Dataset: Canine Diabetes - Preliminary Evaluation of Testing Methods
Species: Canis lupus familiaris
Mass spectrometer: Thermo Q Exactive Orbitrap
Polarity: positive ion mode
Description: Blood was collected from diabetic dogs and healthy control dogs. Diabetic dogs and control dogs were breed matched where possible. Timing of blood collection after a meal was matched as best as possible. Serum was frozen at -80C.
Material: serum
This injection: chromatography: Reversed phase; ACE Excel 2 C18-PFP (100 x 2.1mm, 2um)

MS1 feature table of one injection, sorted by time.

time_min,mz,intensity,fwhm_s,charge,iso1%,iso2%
5.34,156.0419,1.8e5,96,-,-,-
5.56,130.0498,2.1e5,10,1,5,-
5.58,222.0789,5.1e5,8,-,-,-
5.59,152.0704,4.0e5,8,1,10,-
5.63,290.0852,9.1e5,7,1,12,-
5.63,136.0613,7.0e5,6,-,-,-
5.74,122.0191,5.5e5,223,-,-,-
5.81,222.0789,8.2e5,5,-,-,-
5.81,150.0139,6.0e5,85,1,5,-
5.81,160.0351,1.7e5,4,2,16,-
5.82,130.0497,2.0e5,7,1,7,-
5.82,120.0235,3.9e5,241,1,7,-
5.84,247.1282,2.3e5,4,1,12,-
5.86,148.0182,1.9e5,54,-,-,-
5.88,431.3867,7.4e5,6,-,-,-
5.88,433.3836,2.6e5,5,-,-,-
5.88,256.2740,1.9e5,4,1,18,-
5.89,157.1697,8.2e5,4,1,12,-
5.89,128.6408,2.4e5,4,-,-,-
5.89,199.2119,1.1e6,5,-,-,-
5.89,140.1431,3.5e5,4,-,-,-
5.91,432.3900,2.2e5,6,-,-,-
5.92,180.9894,1.8e5,68,-,-,-
5.93,129.0440,4.6e5,5,-,-,-
5.97,158.0026,6.1e5,88,1,6,-
5.99,149.0708,1.7e5,3,1,9,-
6.05,99.0139,1.8e5,12,-,-,-
6.08,140.0815,2.8e5,2,1,9,-
6.08,307.0429,1.6e5,3,-,-,-
6.09,174.5341,5.0e5,2,2,14,-
6.09,163.0261,3.2e5,2,2,12,-
6.09,138.0427,3.2e5,2,-,-,-
6.09,332.2484,2.4e5,3,2,38,-
6.09,408.1479,2.3e5,2,1,17,-
6.09,133.0493,1.8e5,2,-,-,-
6.09,559.1500,3.9e5,2,1,21,-
6.09,328.1242,2.9e5,2,1,14,-
6.09,524.1780,2.0e5,2,1,20,-
6.09,537.1680,1.8e5,2,1,25,-
6.09,353.0393,1.7e5,2,1,18,-
6.10,100.0327,5.6e5,97,-,-,-
6.10,157.0832,5.3e5,4,1,6,-
6.10,132.0034,3.4e5,120,-,-,-
6.10,256.0970,5.0e5,2,1,14,4
6.11,89.5067,3.1e5,10,-,-,-
6.11,262.1278,4.1e5,2,1,12,-
6.11,139.5308,2.2e5,1,-,-,-
6.12,230.1387,1.6e5,3,-,-,-
6.16,82.5371,6.5e5,30,-,-,-
6.17,156.1380,2.9e5,4,1,11,-
6.17,171.1124,5.0e5,4,1,9,-
6.17,144.1017,2.2e5,4,1,8,-
6.18,122.5470,4.5e5,1,-,-,-
6.19,156.0417,1.6e5,7,-,-,-
6.19,125.0596,1.6e5,3,-,-,-
6.19,241.1540,7.6e5,7,-,-,-
6.19,124.0869,1.8e5,10,-,-,-
6.20,279.1002,1.9e5,3,-,-,-
6.20,99.0138,2.6e5,10,-,-,-
6.20,183.0620,1.7e5,3,-,-,-
6.21,70.0125,1.2e6,64,-,-,-
6.21,101.0709,1.7e5,20,-,-,-
6.22,131.0811,3.5e5,7,-,-,-
6.23,165.8604,7.7e5,1,-,-,-
6.23,91.0535,5.3e5,3,-,-,-
6.23,158.0267,4.9e5,3,-,-,-
6.23,322.0542,3.2e5,2,-,-,-
6.23,210.0507,2.7e5,3,-,-,-
6.23,194.0885,1.9e5,2,-,-,-
6.23,155.0797,1.8e5,3,-,-,-
6.23,148.0755,1.6e5,3,-,-,-
6.23,107.0488,9.3e5,3,-,-,-
6.23,250.0379,8.9e5,4,1,15,-
6.23,166.3088,8.2e5,2,-,-,-
6.23,79.0539,3.4e5,2,-,-,-
6.23,369.1108,2.4e5,2,-,-,-
6.23,82.0222,2.4e5,9,-,-,-
6.23,190.0854,2.1e5,3,-,-,-
6.23,108.5364,2.0e5,3,-,-,-
6.23,166.3124,7.2e5,2,-,-,-
6.23,165.8659,5.5e5,1,-,-,-
6.23,118.1226,4.5e5,5,-,-,-
6.23,118.0648,1.9e5,3,-,-,-
6.23,77.0382,6.9e5,3,-,-,-
6.23,90.0551,4.1e5,50,-,-,-
6.23,104.0616,3.0e5,3,-,-,-
6.23,266.0102,1.8e5,3,-,-,-
6.23,125.0974,1.8e5,2,-,-,-
6.24,186.9559,2.9e5,112,-,-,-
6.24,174.1098,1.6e5,2,-,-,-
6.24,167.1428,1.5e5,2,-,-,-
6.24,121.0772,2.3e5,3,-,-,-
6.25,70.0125,1.2e6,71,-,-,-
6.26,162.9977,4.5e5,111,-,-,-
6.26,102.1276,6.1e5,16,1,15,-
6.26,172.9561,2.0e5,114,-,-,-
6.27,111.0201,5.4e5,16,-,-,-
6.27,88.0232,7.0e5,25,-,-,-
6.28,101.5276,2.3e5,29,-,-,-
6.30,299.9838,2.1e5,5,1,12,-
6.30,317.9946,2.3e5,6,1,13,-
6.30,293.0736,1.9e5,2,-,-,-
6.31,271.0917,3.9e5,2,1,14,-
6.32,341.0106,4.4e5,6,1,15,5
6.34,169.0968,6.8e5,3,1,7,-
6.35,533.1595,4.2e5,2,1,25,6
6.35,141.0532,2.8e5,2,-,-,-
6.35,257.0991,2.6e5,2,-,-,-
6.35,511.1777,2.5e5,1,1,24,-
6.35,186.0505,1.6e5,2,-,-,-
6.35,278.0740,1.1e6,2,1,11,-
6.35,395.1528,2.6e5,2,1,17,-
6.35,302.0975,2.0e5,2,1,13,-
6.38,195.0648,2.8e5,2,1,12,-
6.38,211.1071,1.7e5,2,-,-,-
6.42,77.9985,1.7e5,14,-,-,-
6.43,185.6264,2.5e5,5,-,-,-
6.44,146.1173,5.7e5,3,1,9,-
6.45,123.0803,3.3e5,8,-,-,-
6.45,82.0222,2.2e5,15,-,-,-
6.47,180.1015,2.5e5,2,1,11,-
6.48,136.0755,5.7e5,2,1,10,-
6.48,163.0863,1.6e5,2,1,13,-
6.48,202.1434,2.8e5,2,1,12,-
6.48,115.0389,2.2e5,3,-,-,-
6.48,231.0734,1.6e5,3,-,-,-
6.52,140.1067,1.6e5,9,-,-,-
6.52,135.1013,1.6e5,7,-,-,-
6.52,99.0138,3.0e5,18,-,-,-
6.53,206.1382,3.1e5,2,1,11,-
6.54,228.1200,4.1e5,2,1,8,-
6.57,128.1250,1.6e5,12,-,-,-
6.59,267.0765,2.7e5,2,1,15,-
6.59,245.0948,1.8e5,2,1,12,-
6.59,115.0753,1.7e5,79,-,-,-
6.61,287.0730,5.3e5,2,1,11,-
6.61,282.1176,2.4e5,2,1,13,-
6.61,171.1124,1.2e6,3,1,9,2
6.61,144.1017,5.3e5,4,1,8,-
6.61,125.1072,1.6e5,4,-,-,-
6.62,150.0491,1.9e5,2,-,-,-
6.62,119.0491,1.8e5,3,-,-,-
6.62,220.1174,1.0e6,2,1,9,-
6.63,158.0809,1.3e6,7,1,7,-
6.63,276.1435,2.7e5,2,1,13,-
6.63,134.0445,2.5e5,2,-,-,-
6.63,180.0627,1.8e5,7,-,-,-
6.64,212.1487,6.4e5,2,1,8,-
6.65,262.1642,2.4e5,2,1,12,-
6.65,221.0914,2.2e5,2,1,15,-
6.66,77.9985,1.7e5,13,-,-,-
6.67,211.1071,1.9e5,2,1,17,-
6.67,193.0969,1.8e5,2,-,-,-
6.68,137.0456,2.1e5,2,-,-,-
6.69,320.0957,1.9e5,2,1,15,-
6.71,100.1120,5.4e5,2,1,7,-
6.72,202.1433,6.9e5,2,1,9,-
6.72,298.1139,1.9e5,3,1,13,-
6.72,305.0849,1.0e6,2,1,11,2
6.72,151.0612,6.0e5,2,1,6,-
6.72,283.1030,5.9e5,2,1,13,-
6.72,227.1020,3.4e5,3,1,11,-
6.74,100.0756,1.6e5,34,-,-,-
6.74,240.1014,1.8e5,2,1,19,-
6.74,133.5441,1.6e5,2,-,-,-
6.74,146.0809,2.3e5,3,-,-,-
6.76,100.5100,2.0e5,83,-,-,-
6.77,82.0222,3.0e5,18,-,-,-
6.79,143.0393,4.6e5,120,-,-,-
6.79,189.1229,2.7e5,2,-,-,-
6.79,156.0418,2.0e5,61,-,-,-
6.79,237.0864,7.8e5,2,1,16,-
6.81,286.1027,7.0e5,2,1,12,-
6.81,308.0845,2.7e5,2,1,12,-
6.81,154.0608,5.7e5,2,1,5,-
6.81,99.0138,3.1e5,23,-,-,-
6.81,157.0832,1.2e6,2,1,6,-
6.81,138.0911,9.0e5,2,1,8,-
6.81,231.1698,1.9e5,2,1,13,-
6.81,180.1590,1.7e5,2,-,-,-
6.82,247.1282,3.2e5,2,1,14,-
6.83,158.9610,1.1e6,200,-,-,-
6.84,326.1450,2.0e5,2,1,15,-
6.84,353.1963,3.8e5,2,1,24,-
6.84,415.1180,1.6e5,3,1,21,45
6.85,221.0915,7.6e5,2,1,11,-
6.85,191.0810,2.5e5,2,-,-,-
6.85,193.0969,2.3e5,2,1,14,-
6.85,243.0733,2.0e5,2,1,11,-
6.86,91.5237,1.8e5,46,-,-,-
6.87,122.0963,2.8e5,6,-,-,-
6.88,251.0768,1.1e6,2,1,10,-
6.88,137.0456,4.0e5,2,-,-,-
6.88,382.1698,3.0e5,2,1,20,-
6.88,210.5620,2.7e5,2,2,15,-
6.88,220.1173,2.3e5,2,-,-,-
6.88,210.1120,2.1e5,13,-,-,-
6.88,273.0587,6.5e5,2,1,12,-
6.88,176.9716,1.7e5,104,-,-,-
6.90,111.0437,4.0e5,3,1,6,-
